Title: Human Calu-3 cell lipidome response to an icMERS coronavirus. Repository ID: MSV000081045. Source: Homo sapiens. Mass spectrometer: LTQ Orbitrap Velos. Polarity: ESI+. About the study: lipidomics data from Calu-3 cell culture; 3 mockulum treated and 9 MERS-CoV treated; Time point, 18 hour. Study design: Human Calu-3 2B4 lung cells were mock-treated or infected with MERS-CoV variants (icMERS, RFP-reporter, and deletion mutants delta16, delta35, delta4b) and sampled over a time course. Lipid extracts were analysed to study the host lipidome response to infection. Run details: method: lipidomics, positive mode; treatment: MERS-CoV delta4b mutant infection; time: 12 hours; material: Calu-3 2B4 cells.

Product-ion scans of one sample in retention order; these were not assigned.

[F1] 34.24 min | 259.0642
strong (>30%): 242.2095 241.2106 217.0869 199.1100 189.1902
medium (5-30%): 231.1261 185.2160 177.1789 173.0221 171.1125 167.1500 163.1215 156.9850 154.1364 153.0925 149.1806 135.0039 129.0833 121.1278 113.0359 109.0506 81.0709

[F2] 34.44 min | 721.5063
strong (>30%): 184.0734
medium (5-30%): 688.7429 662.7706 658.8456 609.3372 581.4160 548.6135 495.9928 481.0969 465.2499 387.1410 353.2968 352.8631 329.0262 198.1475 194.1045 185.0759 162.0701 158.8958 149.0148 128.9531 128.1011

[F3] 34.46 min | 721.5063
strong (>30%): 704.5400 703.6785 702.9249 606.6868 184.0887
medium (5-30%): 705.6123 670.9549 663.8290 662.8896 661.5249 659.6570 654.7762 637.2228 636.0658 634.3430 624.5346 623.5917 622.5834 605.6470 581.4360 503.3874 427.2192

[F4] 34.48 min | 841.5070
strong (>30%): 656.5934 581.5438
medium (5-30%): 823.7285 790.8051 783.7593 781.4883 757.1436 756.4627 755.6646 754.7136 642.4390 623.5089 589.2943
weak (<5%): 777.9000 767.5709 622.4825

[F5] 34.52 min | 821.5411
strong (>30%): 603.5184 602.3635 385.2641 384.2846
medium (5-30%): 804.6774 803.7029 785.8450 777.7511 764.7030 763.7655 762.6646 761.9957 737.4066 734.8019 728.2087 723.8196 719.6488 636.7975 628.3232 565.1906 530.4749 386.2817

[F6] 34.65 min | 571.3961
strong (>30%): 562.9087 554.4671 553.4969 552.5415 515.4951 511.5177
medium (5-30%): 563.5878 536.5798 534.8569 528.4310 526.5293 508.2840 507.3615 487.0180 486.1516 473.4911 445.3560 441.2551 436.7631 423.3672 371.2238 311.3685

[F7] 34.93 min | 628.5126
strong (>30%): 517.4333 475.4457 431.3882
medium (5-30%): 543.5300 487.4082 461.3902
weak (<5%): 557.5408 500.4574 364.2925

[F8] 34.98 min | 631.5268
strong (>30%): 631.5288 518.4005
medium (5-30%): 544.4648 519.4028 517.3979 476.4022 475.3988 433.3428 432.3400 431.3369
weak (<5%): 615.5031 558.4810 545.4670 488.4032 477.4057 462.3377 364.2780 363.2739

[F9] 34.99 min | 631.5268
strong (>30%): 518.4639 517.6652
medium (5-30%): 544.5078 519.3735 488.4857 476.4985 462.4299 432.4032 431.3960
weak (<5%): 545.4934 433.3845

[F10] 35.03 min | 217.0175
strong (>30%): 173.0462 157.0226 155.0094
medium (5-30%): 199.1303 189.1089 175.8357 174.9743 156.0919 129.0550 110.9924
weak (<5%): 198.2295 196.0399 115.1288

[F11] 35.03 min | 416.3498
strong (>30%): 416.3489 304.2610

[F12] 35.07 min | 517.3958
strong (>30%): 487.4881 431.4157
medium (5-30%): 499.5184 461.4119 390.3556 364.3665 363.3346 362.3069

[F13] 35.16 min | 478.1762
strong (>30%): 300.3261
medium (5-30%): 179.1066 128.9535 109.1009

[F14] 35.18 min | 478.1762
strong (>30%): 460.3816 459.4141 300.2589
medium (5-30%): 461.2810 442.4746 371.0562 365.3619
weak (<5%): 441.3849 432.5049 421.3721 420.5063 415.3142 297.1318 151.1366

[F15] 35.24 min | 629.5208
strong (>30%): 629.5232
medium (5-30%): 543.4625 518.4006 517.3982 475.3997 432.3405 431.3374
weak (<5%): 614.5010 557.4774 544.4649 487.3999 476.4031 461.3355 363.2744

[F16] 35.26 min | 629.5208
strong (>30%): 518.4371 517.4793
medium (5-30%): 544.5196 543.5384 488.4734 487.4575 476.4790 475.4810 461.3768 432.3894 431.4054 364.3151

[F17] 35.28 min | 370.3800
strong (>30%): 352.4079
medium (5-30%): 355.1318 353.2637 329.0498 195.0677

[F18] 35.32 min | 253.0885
strong (>30%): 235.0781 211.0551 195.0898 192.9648
medium (5-30%): 236.2539 217.2282 207.1716 196.1437 179.0617 178.1638 175.0910 169.0081 141.0329 139.0911 138.0426 109.0124 95.1130
weak (<5%): 97.0693

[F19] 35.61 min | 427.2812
strong (>30%): 409.4131 287.2957 269.2056
medium (5-30%): 410.3755 395.8781 391.4221 385.3720 381.4507 371.3277 367.2260 329.3175 315.2834 301.1936 297.2070 295.2253 267.2025 217.2363 203.1800 189.1469 185.1650 128.9979 111.1044

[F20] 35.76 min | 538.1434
strong (>30%): 521.2899 520.5025
medium (5-30%): 519.4431 505.1773 480.3949 478.5086 299.0357 297.1502 283.0874 281.1494 223.1382
weak (<5%): 477.0427 476.0844 454.1493

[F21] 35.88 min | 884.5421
strong (>30%): 825.6948 797.6287
medium (5-30%): 866.8781 866.1577 864.4459 853.5610 842.8562 841.0950 827.6995 826.7178 802.1163 799.4937 798.7440 783.7493 782.8041 754.6904 726.6582 698.1395 675.3204 628.0912 599.4471 572.4450

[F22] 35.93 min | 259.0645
strong (>30%): 259.0652
medium (5-30%): 217.0178 156.9600 114.9135
weak (<5%): 202.1275 182.1583 173.8935 170.9457 104.1124

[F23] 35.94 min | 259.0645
strong (>30%): 241.1159 216.9829 203.1650 201.0597 199.1574
medium (5-30%): 242.0539 240.1391 231.1504 225.2425 218.0246 213.1131 200.0158 193.1940 184.9581 181.0871 177.0060 175.0949 149.0995 147.0986 137.1086 135.0409 129.0171

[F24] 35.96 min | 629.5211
strong (>30%): 629.5222 517.3974
medium (5-30%): 543.4624 475.3994 431.3370
weak (<5%): 614.5001 487.3991 461.3352 452.9761 363.2726

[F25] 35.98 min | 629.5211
strong (>30%): 517.4468
medium (5-30%): 543.5388 518.4642 487.5638 475.4655 461.4450 431.4419
weak (<5%): 611.4742 364.4061

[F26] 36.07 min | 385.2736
strong (>30%): 367.3321
medium (5-30%): 368.3642 357.2074 349.1741 339.3604 329.3091 325.2704 324.2752 311.1552 273.1445 259.2420 255.2145 241.1835 231.2486 175.0919 173.1311 133.0054 131.1403 129.0370 121.1032 119.0086 91.1127

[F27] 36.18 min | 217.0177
strong (>30%): 199.1543 173.0967 157.0331 155.0662
medium (5-30%): 198.2144 176.0273 175.0391 161.2001 158.1722 111.1048

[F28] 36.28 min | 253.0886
strong (>30%): 235.1382 210.9698 194.9993
medium (5-30%): 236.2112 217.1512 207.2073 197.0186 196.0820 193.0182 179.1494 178.1691 168.9725 165.0596 151.0779
weak (<5%): 177.1210

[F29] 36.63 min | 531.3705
strong (>30%): 514.2907 513.4542 512.8021 488.5007 487.4314 473.4460 471.4879
medium (5-30%): 522.8052 497.4008 489.4167 485.5543 476.5515 475.3521 472.8232 470.5490 457.2958 454.9909 449.2208 433.3996 417.4298 373.3443 359.2668

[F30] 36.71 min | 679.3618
strong (>30%): 662.5813 661.6301
medium (5-30%): 660.5747 647.0738 644.7035 637.2733 633.2334 621.6257 619.5870 605.6436 603.0314 597.5521 594.0565 589.9466 577.7946 575.6370 548.2973 485.8030 484.7027 448.4005 423.4677 184.0336

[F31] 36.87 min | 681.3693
strong (>30%): 663.6470 622.3877 621.4766
medium (5-30%): 664.4986 662.7162 645.5486 638.7923 628.8746 625.4492 624.5438 620.7669 596.2143 583.4814 563.4988 557.6061 537.3948 518.6613
weak (<5%): 547.1790 519.5170 500.6639 262.3158 184.1007

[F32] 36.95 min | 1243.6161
strong (>30%): 623.3439 622.3811 621.3714

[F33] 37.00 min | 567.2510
strong (>30%): 511.2431 510.2874
medium (5-30%): 509.2567 337.1990 336.1795
weak (<5%): 455.1613 454.1923 335.2061 272.2139

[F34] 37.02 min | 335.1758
strong (>30%): 279.0842 271.1627 243.1272
medium (5-30%): 317.2554 283.2054 281.1371 277.2014 222.9982 215.1671 205.0659
weak (<5%): 213.1912

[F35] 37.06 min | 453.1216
strong (>30%): 453.1236 397.0611 223.0523
medium (5-30%): 297.1257 279.1150 241.0631 175.0159 159.0809
weak (<5%): 205.0419

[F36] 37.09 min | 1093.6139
strong (>30%): 621.3257 473.3002 417.2425 361.1779
medium (5-30%): 305.0747 248.9456

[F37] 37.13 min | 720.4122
strong (>30%): 621.3410

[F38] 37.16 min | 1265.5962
strong (>30%): 645.3749 644.3985 643.4171

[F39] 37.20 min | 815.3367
strong (>30%): 195.0363 184.0734 116.9678
medium (5-30%): 651.2036 505.2270 431.2155
weak (<5%): 800.8026 416.4771 338.9616 303.2426 272.1124 243.7568 133.1737

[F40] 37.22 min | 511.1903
strong (>30%): 511.1913 455.1290 454.1261 224.0554 223.0521
medium (5-30%): 453.1226 399.0659 398.0634 397.0601 298.1287 297.1247 281.1205 280.1179 279.1146 242.0658 241.0628 225.0575

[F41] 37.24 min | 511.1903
strong (>30%): 455.1652 454.2291
medium (5-30%): 453.3033 280.1520 279.1401 224.0474 223.0562
weak (<5%): 398.1630

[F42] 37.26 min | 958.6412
strong (>30%): 621.3101 509.1848
medium (5-30%): 565.2474 453.1231 433.1523 338.3418 335.1771 279.1144 271.2055 223.0516 215.1430

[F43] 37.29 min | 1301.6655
strong (>30%): 1279.6144 1271.4551 1216.9932 681.3893
medium (5-30%): 1265.5492 1258.0486 1243.8196 1243.1448 1242.2997 1234.0177 1213.1576 1198.3734 1172.6824 1106.5515 1099.8539 1031.9547 961.0065 953.6140 916.3874 904.5172 871.7838 413.3726

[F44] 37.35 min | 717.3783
strong (>30%): 700.5001 699.5421
medium (5-30%): 698.6706 682.4824 681.3834 677.2595 673.5071 669.4641 659.7068 658.8218 657.6544 621.5583 619.7475 598.7081 512.2001 493.2637 482.3141 435.5193 433.3630 342.3273 219.1614 184.1945

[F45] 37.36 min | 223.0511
strong (>30%): 205.0273 159.0611
medium (5-30%): 195.0043 183.0192 157.0149 143.0878 141.0540
weak (<5%): 207.1058 205.9586 187.1119

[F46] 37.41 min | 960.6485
strong (>30%): 623.3868 622.4120 621.4039

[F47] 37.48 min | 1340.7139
strong (>30%): 720.4408 719.4380
medium (5-30%): 1322.8263 1318.9042 1297.6322 1280.9802 1278.7290 1256.2236 921.2051 867.4572 851.4348 809.1590 777.6331 721.1927 662.3124 609.4929 386.1459
weak (<5%): 1229.9413 645.4586 404.2079

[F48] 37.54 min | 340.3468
strong (>30%): 323.3454 305.3372
medium (5-30%): 322.3935 304.3490

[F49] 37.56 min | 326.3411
strong (>30%): 309.3039 308.2835 290.3197 250.9113
medium (5-30%): 289.3135 284.1703 281.1868 280.1508 268.3363 267.2841 266.2566 249.2868 238.2153 237.1628 234.1742 194.0788 183.0389 176.1080 175.0865 139.0621 97.0618 73.8930

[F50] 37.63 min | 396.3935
strong (>30%): 223.0520
medium (5-30%): 396.3886 378.3730 284.3305 241.0626 205.0419 175.0157 159.0806 128.9536
weak (<5%): 239.0465 143.0858 130.0862

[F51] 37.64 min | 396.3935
strong (>30%): 379.3061 378.3486 223.0098
medium (5-30%): 361.3496 360.4419 351.4016 338.3533 337.4124 336.2808 322.3640 311.0361 294.2742 241.0757 239.1295 159.0415 130.0244
weak (<5%): 323.3759

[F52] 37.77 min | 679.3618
strong (>30%): 662.6661 661.6900 621.4996
medium (5-30%): 667.1122 660.9745 635.4623 623.4191 619.5012 600.5364 598.4768 594.4638 591.5770 539.2584 509.0789 465.2781 451.3721 441.5129 418.4392 372.7293 327.3255 185.0611 184.1236

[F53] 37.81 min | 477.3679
strong (>30%): 460.4192 459.4131
medium (5-30%): 469.2957 445.5341 433.5321 431.4258 421.3674 419.2064 418.4451 417.4506 392.8537 377.3398 271.3139
weak (<5%): 446.4839 435.4789 351.3086 319.3736 307.1208 151.0930

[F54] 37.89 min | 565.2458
strong (>30%): 509.2447
medium (5-30%): 547.4739 453.1341 335.1766 279.0631 271.1726
weak (<5%): 546.4801 241.2169

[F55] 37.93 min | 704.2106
strong (>30%): 695.1421 686.5493 685.5456 669.0541 447.1293 446.1670 445.2066 431.1133 373.1264 372.1547 371.0878 183.9730
medium (5-30%): 668.3507 653.1740 620.0578 619.0867 430.2420 429.1601 357.1414 356.1317 281.0953 223.1389

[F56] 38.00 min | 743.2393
strong (>30%): 725.7746 724.6172 699.4519 685.3739 683.6963 682.7523 680.8071
medium (5-30%): 726.6237 716.9343 713.4644 708.5810 700.6232 684.4740 661.1948 659.1826 656.8314 655.6965 649.8800 645.5513 630.6992 602.6580 537.7317

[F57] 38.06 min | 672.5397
strong (>30%): 560.4499 475.4484
medium (5-30%): 612.6085 501.4835 500.4398
weak (<5%): 657.6403 613.6516 561.1636 363.3502

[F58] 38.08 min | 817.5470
strong (>30%): 632.2552 576.2379
medium (5-30%): 688.3289 219.1125

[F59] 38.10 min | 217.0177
strong (>30%): 199.0930 172.9724 157.0849 154.9635
medium (5-30%): 175.9974 175.1067 161.1299 158.0410 147.0826 128.9689 115.0452

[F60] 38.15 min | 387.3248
strong (>30%): 201.1048
medium (5-30%): 370.3424 219.0920 173.0778
weak (<5%): 201.8641

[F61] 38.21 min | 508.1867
strong (>30%): 459.1595 314.3497
medium (5-30%): 491.4899 490.4706 237.0658
weak (<5%): 489.5001

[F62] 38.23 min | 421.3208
strong (>30%): 403.3672 277.1965 276.1447 128.0664 127.0268
medium (5-30%): 404.3540 379.2994 377.1958 363.3332 361.3370 355.4136 295.2230 294.2010 293.2364 290.2366 275.2465 148.9976 129.0439 109.0713 86.0794 85.0801 72.0750

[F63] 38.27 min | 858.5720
strong (>30%): 841.7480 840.6086 814.4805 797.1168 785.8627 776.9514 773.3997 771.6636 760.6896 696.5975 675.7153 673.6893 659.8164 504.3821 184.0662
medium (5-30%): 830.5107 799.9599 744.6274 665.5092 651.6081 560.6590 488.2273
